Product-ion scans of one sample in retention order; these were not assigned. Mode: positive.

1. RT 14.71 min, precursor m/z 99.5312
97.009 | 100; 88.005 | 26; 96.010 | 26; 87.003 | 23; 88.022 | 15; 98.007 | 13; 86.987 | 4; 74.936 | 3; 90.947 | 3

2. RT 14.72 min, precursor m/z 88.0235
78.002 | 100; 77.981 | 73; 86.008 | 68; 79.017 | 55

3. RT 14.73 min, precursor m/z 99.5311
87.004 | 100; 97.010 | 95; 96.009 | 71; 97.029 | 57; 88.004 | 26; 88.022 | 24; 98.010 | 19; 79.019 | 11; 89.004 | 8; 77.929 | 6; 97.993 | 6; 77.016 | 6; 78.999 | 5

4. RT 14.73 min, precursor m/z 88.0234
77.998 | 100; 86.006 | 65

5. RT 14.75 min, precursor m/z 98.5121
96.010 | 100; 87.004 | 73; 97.010 | 11; 86.008 | 8; 90.947 | 7; 88.005 | 7; 77.998 | 6; 79.018 | 3

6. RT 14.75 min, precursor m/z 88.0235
86.007 | 100; 77.999 | 21

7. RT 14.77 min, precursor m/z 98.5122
87.004 | 100; 96.010 | 86; 90.947 | 8; 97.009 | 8; 77.999 | 7; 86.004 | 7

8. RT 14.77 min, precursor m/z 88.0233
86.006 | 100; 78.001 | 58

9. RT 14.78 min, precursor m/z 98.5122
87.004 | 100; 96.010 | 95; 90.949 | 11; 78.000 | 8; 95.012 | 7; 97.009 | 7; 86.006 | 6

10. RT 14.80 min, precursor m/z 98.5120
96.009 | 100; 87.005 | 84; 90.946 | 7; 88.007 | 6; 78.000 | 5; 86.007 | 5; 97.009 | 4

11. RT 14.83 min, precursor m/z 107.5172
86.007 | 100; 95.012 | 93; 87.005 | 41; 96.009 | 32; 104.016 | 16; 105.014 | 11; 90.942 | 11; 78.998 | 10; 97.008 | 10; 104.035 | 9; 77.001 | 8; 94.002 | 7; 99.086 | 7; 97.954 | 5

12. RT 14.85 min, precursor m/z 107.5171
86.006 | 100; 95.013 | 38; 96.009 | 34; 101.117 | 15; 97.029 | 11; 77.000 | 10; 78.001 | 10; 104.038 | 10; 78.995 | 9; 98.012 | 9; 82.999 | 9; 93.982 | 8; 87.004 | 7; 99.947 | 7; 88.950 | 6; 89.939 | 6

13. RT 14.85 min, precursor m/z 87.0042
86.007 | 100; 87.004 | 36; 85.979 | 10; 86.937 | 9

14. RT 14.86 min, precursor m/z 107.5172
86.007 | 100; 95.012 | 82; 77.003 | 28; 87.001 | 22; 96.010 | 21; 105.012 | 14; 88.957 | 11; 104.015 | 10; 78.996 | 9; 95.061 | 6; 103.955 | 5; 105.121 | 5; 97.983 | 4

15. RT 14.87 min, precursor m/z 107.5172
86.007 | 100; 95.012 | 95; 98.016 | 20; 88.024 | 14; 94.014 | 14; 87.001 | 13; 96.009 | 12; 89.952 | 11; 77.001 | 10; 90.945 | 10; 104.020 | 8; 97.007 | 7; 95.122 | 7; 95.086 | 6; 86.910 | 5

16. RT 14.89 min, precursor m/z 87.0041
86.007 | 100; 87.005 | 11; 86.132 | 7; 87.056 | 5

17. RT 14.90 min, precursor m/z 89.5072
87.004 | 100; 78.000 | 5; 86.008 | 4

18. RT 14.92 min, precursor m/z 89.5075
87.004 | 100; 86.006 | 7; 78.000 | 3

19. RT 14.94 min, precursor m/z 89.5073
87.004 | 100; 86.007 | 8; 77.999 | 6

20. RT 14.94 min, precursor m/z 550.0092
526.993 | 100; 527.498 | 19; 538.510 | 16; 133.967 | 16; 115.957 | 11; 525.995 | 8; 113.963 | 7; 453.952 | 6; 527.998 | 6; 247.933 | 5; 229.929 | 5; 238.954 | 4; 482.496 | 4; 528.493 | 4; 500.256 | 4; 541.977 | 4; 246.921 | 4; 543.959 | 4; 321.925 | 4; 526.500 | 4; 539.006 | 4; 185.946 | 3; 526.325 | 3; 545.963 | 3; 413.933 | 3; 425.747 | 3; 447.534 | 3; 470.729 | 3; 470.956 | 3; 510.706 | 3; 321.986 | 3; 493.057 | 3; 151.983 | 3

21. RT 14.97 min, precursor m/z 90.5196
87.005 | 100; 79.016 | 17; 88.021 | 10; 86.005 | 9; 81.940 | 6; 78.001 | 6

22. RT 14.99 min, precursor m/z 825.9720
825.963 | 100; 719.909 | 17; 757.645 | 15; 822.007 | 14; 215.203 | 14; 764.597 | 14; 263.896 | 13; 754.495 | 13; 823.014 | 13; 252.930 | 13; 581.941 | 13; 358.897 | 12; 762.575 | 12; 728.023 | 11; 728.779 | 11; 84.960 | 11; 579.951 | 11; 781.053 | 10; 245.896 | 9; 279.131 | 9; 419.915 | 9; 563.925 | 9; 737.629 | 9; 231.056 | 8; 267.903 | 8; 443.206 | 8; 266.885 | 8; 359.879 | 8; 750.936 | 8; 272.910 | 8; 353.922 | 8; 377.903 | 7; 282.221 | 7; 545.962 | 7; 562.921 | 7; 764.159 | 7

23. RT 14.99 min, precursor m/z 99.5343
87.005 | 100; 96.010 | 45; 90.948 | 12; 88.005 | 5; 88.025 | 4; 97.010 | 3

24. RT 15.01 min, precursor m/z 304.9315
253.875 | 100; 263.902 | 84; 226.899 | 36; 270.126 | 33; 276.895 | 30; 80.059 | 26; 227.903 | 25; 261.911 | 24; 299.211 | 24; 173.860 | 19; 187.861 | 19; 212.985 | 19; 245.876 | 19; 202.888 | 19; 277.898 | 19; 281.907 | 18; 88.968 | 16; 182.893 | 16; 208.877 | 16; 133.087 | 16; 157.049 | 16; 251.879 | 16; 134.096 | 15; 204.032 | 14; 248.877 | 13; 264.884 | 13; 269.922 | 13; 179.877 | 13; 271.890 | 13; 281.856 | 13; 237.873 | 12; 201.852 | 11; 275.147 | 11; 275.814 | 11; 213.883 | 10; 277.059 | 10

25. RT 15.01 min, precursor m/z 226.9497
186.956 | 100; 181.948 | 93; 163.941 | 63; 204.968 | 62; 118.944 | 40; 145.929 | 34; 184.972 | 31; 114.970 | 30; 174.985 | 25; 187.961 | 25; 97.967 | 25; 128.951 | 25; 202.973 | 23; 187.041 | 22; 142.966 | 20; 171.049 | 20; 100.943 | 20; 190.186 | 19; 185.075 | 18; 140.980 | 18; 128.940 | 17; 203.930 | 17; 160.965 | 16; 205.972 | 16; 124.958 | 16; 208.951 | 15; 117.980 | 14; 117.136 | 14; 109.011 | 13; 177.977 | 13; 187.074 | 13; 89.940 | 12; 144.873 | 12; 175.987 | 12; 90.953 | 12; 104.087 | 12

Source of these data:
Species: Citrus sinensis
Instrument: maXis 4G
Preparation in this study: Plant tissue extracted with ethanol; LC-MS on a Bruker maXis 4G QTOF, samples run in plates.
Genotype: rootstock: Sour Orange
Material: Budwood
Hlb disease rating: 4
Strain: Parson Brown
Health: Sick
Study: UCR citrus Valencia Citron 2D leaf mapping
